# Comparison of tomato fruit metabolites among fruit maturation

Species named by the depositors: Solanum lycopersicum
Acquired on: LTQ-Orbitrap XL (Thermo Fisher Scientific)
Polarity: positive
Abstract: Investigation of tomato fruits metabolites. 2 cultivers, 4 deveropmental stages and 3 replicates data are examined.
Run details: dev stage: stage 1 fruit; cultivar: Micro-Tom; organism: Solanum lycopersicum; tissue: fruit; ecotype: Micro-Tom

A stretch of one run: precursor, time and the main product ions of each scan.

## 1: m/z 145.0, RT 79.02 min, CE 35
Ion m/z | RelativeIntensity
----- | -----
144.7 | 999

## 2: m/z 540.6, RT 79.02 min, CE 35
Ion m/z | RelativeIntensity
----- | -----
535.7 | 76
534.7 | 999
522.8 | 134
327.0 | 152

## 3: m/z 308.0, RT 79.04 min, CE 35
Ion m/z | RelativeIntensity
----- | -----
307.7 | 999
279.8 | 5
265.7 | 29

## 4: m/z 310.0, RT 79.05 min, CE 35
Ion m/z | RelativeIntensity
----- | -----
309.7 | 999
267.7 | 34

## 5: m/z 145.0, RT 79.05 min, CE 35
Ion m/z | RelativeIntensity
----- | -----
144.6 | 999

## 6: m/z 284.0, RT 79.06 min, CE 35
Ion m/z | RelativeIntensity
----- | -----
283.8 | 999
265.8 | 7

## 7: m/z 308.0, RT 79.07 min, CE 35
Ion m/z | RelativeIntensity
----- | -----
307.7 | 999
265.7 | 29

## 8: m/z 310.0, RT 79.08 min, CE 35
Ion m/z | RelativeIntensity
----- | -----
309.7 | 999
267.8 | 33

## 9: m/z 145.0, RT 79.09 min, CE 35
Ion m/z | RelativeIntensity
----- | -----
144.6 | 999
126.8 | 1
124.0 | 1

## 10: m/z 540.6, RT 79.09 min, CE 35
Ion m/z | RelativeIntensity
----- | -----
536.0 | 39
534.8 | 999
522.9 | 102
327.0 | 141

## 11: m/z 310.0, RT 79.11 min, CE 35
Ion m/z | RelativeIntensity
----- | -----
309.7 | 999
267.7 | 31

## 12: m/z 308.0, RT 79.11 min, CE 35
Ion m/z | RelativeIntensity
----- | -----
307.6 | 999
290.0 | 1
279.8 | 6
266.9 | 2
265.7 | 30
243.9 | 1

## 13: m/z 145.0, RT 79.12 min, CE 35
Ion m/z | RelativeIntensity
----- | -----
144.7 | 999

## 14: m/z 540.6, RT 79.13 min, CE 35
Ion m/z | RelativeIntensity
----- | -----
534.7 | 999
522.9 | 103
326.9 | 124

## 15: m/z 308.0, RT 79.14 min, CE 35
Ion m/z | RelativeIntensity
----- | -----
307.7 | 999
279.8 | 7
265.7 | 27

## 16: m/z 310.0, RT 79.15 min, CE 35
Ion m/z | RelativeIntensity
----- | -----
309.7 | 999
267.7 | 32

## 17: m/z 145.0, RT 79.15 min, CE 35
Ion m/z | RelativeIntensity
----- | -----
144.6 | 999
89.0 | 1

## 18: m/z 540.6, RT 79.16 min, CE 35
Ion m/z | RelativeIntensity
----- | -----
535.8 | 46
534.7 | 999
522.9 | 103
326.9 | 136

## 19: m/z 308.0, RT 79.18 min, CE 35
Ion m/z | RelativeIntensity
----- | -----
307.7 | 999
265.7 | 25

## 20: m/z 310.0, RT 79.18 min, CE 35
Ion m/z | RelativeIntensity
----- | -----
309.7 | 999
267.7 | 28

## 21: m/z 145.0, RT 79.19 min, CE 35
Ion m/z | RelativeIntensity
----- | -----
144.6 | 999
98.9 | 1

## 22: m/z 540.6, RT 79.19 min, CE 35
Ion m/z | RelativeIntensity
----- | -----
534.8 | 999
522.9 | 90
326.9 | 140

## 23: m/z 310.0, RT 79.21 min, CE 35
Ion m/z | RelativeIntensity
----- | -----
309.7 | 999
281.8 | 7
267.7 | 29

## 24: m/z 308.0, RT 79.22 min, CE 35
Ion m/z | RelativeIntensity
----- | -----
307.7 | 999
265.7 | 27

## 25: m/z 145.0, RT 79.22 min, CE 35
Ion m/z | RelativeIntensity
----- | -----
144.6 | 999
127.0 | 1

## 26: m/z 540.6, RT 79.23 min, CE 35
Ion m/z | RelativeIntensity
----- | -----
534.8 | 999
522.9 | 101
327.0 | 133

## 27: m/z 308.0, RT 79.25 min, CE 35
Ion m/z | RelativeIntensity
----- | -----
307.7 | 999
265.8 | 31

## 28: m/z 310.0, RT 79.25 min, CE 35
Ion m/z | RelativeIntensity
----- | -----
309.7 | 999
267.7 | 30

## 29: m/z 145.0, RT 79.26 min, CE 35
Ion m/z | RelativeIntensity
----- | -----
144.7 | 999

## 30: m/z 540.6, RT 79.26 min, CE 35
Ion m/z | RelativeIntensity
----- | -----
534.8 | 999
522.9 | 100
326.9 | 132
